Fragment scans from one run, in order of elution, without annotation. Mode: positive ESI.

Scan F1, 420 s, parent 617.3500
# m/z|интенсивность
200.092|352
201.192|123
400.169|685
401.269|559
417.325|117
418.305|845
419.261|1000
500.272|316
501.257|194
516.318|116
518.362|94
519.410|434
584.321|322
585.293|107
597.277|165
598.309|246
599.317|676
600.308|306

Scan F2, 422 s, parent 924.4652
# m/z|интенсивность
819.587|20
862.586|43
863.586|30
888.508|52
889.495|33
904.480|46
906.433|1000
907.484|442
908.470|134

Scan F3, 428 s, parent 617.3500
# m/z|интенсивность
200.083|406
201.114|113
400.146|678
401.311|541
417.282|125
418.307|888
419.280|1000
500.300|332
501.286|165
516.230|128
519.349|423
584.271|408
585.258|151
597.215|169
598.308|229
599.334|725
600.335|317
601.409|124

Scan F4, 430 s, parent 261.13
# m/z|интенсивность
84.027|59
119.162|26
129.154|23
147.099|36
148.085|25
185.038|209
186.020|24
201.113|1000
202.123|112
203.162|26
217.179|25
241.185|22
243.246|77
244.174|81
245.093|29

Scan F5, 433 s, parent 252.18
# m/z|интенсивность
84.051|527
85.032|43
101.123|88
102.063|114
119.101|296
138.997|75
168.177|66
185.128|1000
186.187|104
191.137|24
195.236|32
201.118|417
202.082|45
203.162|31
219.210|43
232.218|32
233.208|62
235.154|127

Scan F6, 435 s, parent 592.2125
# m/z|интенсивность
137.037|80
162.096|202
355.108|38
430.248|57
431.145|35
438.207|29
456.156|1000
457.187|170
458.294|37
575.364|22

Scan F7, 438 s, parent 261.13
# m/z|интенсивность
84.077|56
129.155|21
147.131|29
148.068|32
185.055|176
201.112|1000
202.126|125
203.069|25
213.109|21
217.135|23
231.075|24
241.174|22
243.158|82
244.167|73
245.163|29
251.246|20

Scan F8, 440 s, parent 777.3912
# m/z|интенсивность
201.133|83
359.282|43
377.187|89
385.356|39
401.291|834
402.281|164
419.283|76
559.306|63
577.284|426
578.312|125
601.395|1000
602.361|305
603.347|223
604.368|50
677.293|43
679.426|50
759.332|98
760.401|54

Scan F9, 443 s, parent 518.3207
# m/z|интенсивность
200.115|501
201.132|126
301.240|46
318.243|357
319.284|569
333.103|43
334.203|33
385.290|52
400.220|264
401.253|126
409.214|152
410.222|35
484.322|1000
485.335|291
496.270|33
497.275|34
499.272|55
500.335|33

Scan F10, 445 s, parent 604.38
# m/z|интенсивность
201.233|67
219.058|50
301.181|67
303.322|98
385.293|968
386.301|207
401.253|419
402.237|733
403.283|225
419.267|753
420.289|168
501.259|75
503.388|1000
504.383|253
505.359|55
584.294|117
585.340|124
587.280|49

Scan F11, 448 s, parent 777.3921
# m/z|интенсивность
201.143|61
359.289|51
377.235|103
401.265|883
402.261|173
419.300|79
559.316|55
577.345|479
578.369|115
595.283|39
601.414|1000
602.387|311
603.406|222
604.443|56
677.325|35
679.395|40
759.337|108
760.382|46

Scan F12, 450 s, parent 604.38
# m/z|интенсивность
201.233|52
219.224|61
301.172|69
303.271|102
385.255|958
386.301|175
401.296|421
402.275|775
403.277|253
419.207|735
420.290|184
501.299|88
502.397|66
503.410|1000
504.416|256
584.292|122
585.337|133
586.387|61

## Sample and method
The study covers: Streptomyces cattleya RLe1, Streptomyces mobaraensis RLe3, Streptomyces albospinus RLe7, Kitsatospora nipponensis RLe10
MS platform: Thermo Finnigan LTQ-FT-ICR
Study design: Endophytic actinobacteria from Lychnophora ericoides were grown alone and in pairwise co-culture with the fungus Coniochaeta sp. FLe4 or other strains on solid ISP-2. Metabolic profiles were compared by molecular networking to find metabolites induced by microbial interaction.
Medium: ISP-2 agar
Treatment: monoculture (no partner)
Project: Lychnophora Endophytes Coculture 01
Repository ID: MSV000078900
